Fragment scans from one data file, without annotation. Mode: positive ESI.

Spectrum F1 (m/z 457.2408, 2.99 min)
457.2411:100 50.8047:5 277.1793:5 96.8359:4 239.4963:3 159.4169:2 98.5317:2 52.2104:2 130.7135:2 50.8026:2 52.4643:2 72.6237:2 65.1771:2 103.6053:2

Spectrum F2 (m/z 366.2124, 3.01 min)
366.2124:100

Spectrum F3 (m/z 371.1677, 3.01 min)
371.1678:100

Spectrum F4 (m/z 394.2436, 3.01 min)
394.2436:100

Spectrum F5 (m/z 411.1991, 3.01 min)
411.1990:100

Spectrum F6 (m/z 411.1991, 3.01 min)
411.1990:100 139.9496:1

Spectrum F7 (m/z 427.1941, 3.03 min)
427.1939:100

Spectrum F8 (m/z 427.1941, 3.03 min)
427.1945:100 247.1315:5 163.0387:3 227.2603:3 207.0994:3 370.2791:3

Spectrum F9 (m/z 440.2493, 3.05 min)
440.2491:100 436.2545:11

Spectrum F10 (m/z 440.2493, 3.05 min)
96.8368:100 153.7282:52 60.5042:47 115.1117:43 121.0738:39

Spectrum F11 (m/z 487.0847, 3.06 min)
487.0847:100

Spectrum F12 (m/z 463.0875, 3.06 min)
463.0875:100

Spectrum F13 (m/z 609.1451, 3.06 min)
609.1450:100

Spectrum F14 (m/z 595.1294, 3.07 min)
595.1296:100

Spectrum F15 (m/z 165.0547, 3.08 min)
165.0547:100

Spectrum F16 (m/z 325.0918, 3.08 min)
325.0919:100

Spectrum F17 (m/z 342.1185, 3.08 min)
342.1186:100

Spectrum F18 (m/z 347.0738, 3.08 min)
347.0739:100

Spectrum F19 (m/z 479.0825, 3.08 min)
479.0828:100

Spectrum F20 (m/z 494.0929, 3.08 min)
494.0929:100

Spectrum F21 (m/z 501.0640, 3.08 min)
501.0640:100

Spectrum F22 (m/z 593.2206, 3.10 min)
593.2206:100

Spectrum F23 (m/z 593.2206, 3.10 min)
593.2220:100 73.8811:22 149.1617:18 91.1218:17 234.0864:16 434.4802:14

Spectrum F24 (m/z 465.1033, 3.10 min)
465.1033:100

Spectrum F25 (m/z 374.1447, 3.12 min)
374.1447:100 370.1501:1

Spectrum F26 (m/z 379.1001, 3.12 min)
379.1000:100

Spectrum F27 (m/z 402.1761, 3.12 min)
402.1761:100 401.1792:2

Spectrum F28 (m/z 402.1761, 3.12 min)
376.6656:100 144.0280:99 208.7687:95 176.8455:95 72.0356:91 92.9545:90 118.0873:89

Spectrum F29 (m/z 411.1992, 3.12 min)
411.1990:100

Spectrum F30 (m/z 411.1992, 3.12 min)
411.1992:100 203.0514:2 140.1480:2 281.1155:2

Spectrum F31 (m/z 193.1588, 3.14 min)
193.1588:100

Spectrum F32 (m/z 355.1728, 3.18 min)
355.1727:100

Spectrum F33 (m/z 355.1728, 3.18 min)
355.1725:100 73.0474:3 91.0581:2 266.7990:2 72.0038:2 156.0528:2

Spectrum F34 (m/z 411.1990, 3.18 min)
411.1989:100

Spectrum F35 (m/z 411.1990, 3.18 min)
411.1991:100 203.0530:3 385.3682:2 235.2779:2 87.1137:2

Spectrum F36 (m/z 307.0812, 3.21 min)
307.0812:100

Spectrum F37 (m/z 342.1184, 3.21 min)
342.1184:100

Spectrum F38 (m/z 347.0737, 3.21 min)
347.0736:100

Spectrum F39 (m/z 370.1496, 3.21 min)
370.1496:100 369.1514:2

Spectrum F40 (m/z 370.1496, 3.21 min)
147.0447:100 331.8182:95 120.8802:92 134.1034:89 169.8622:88 200.9689:85 67.9229:84 50.0779:78
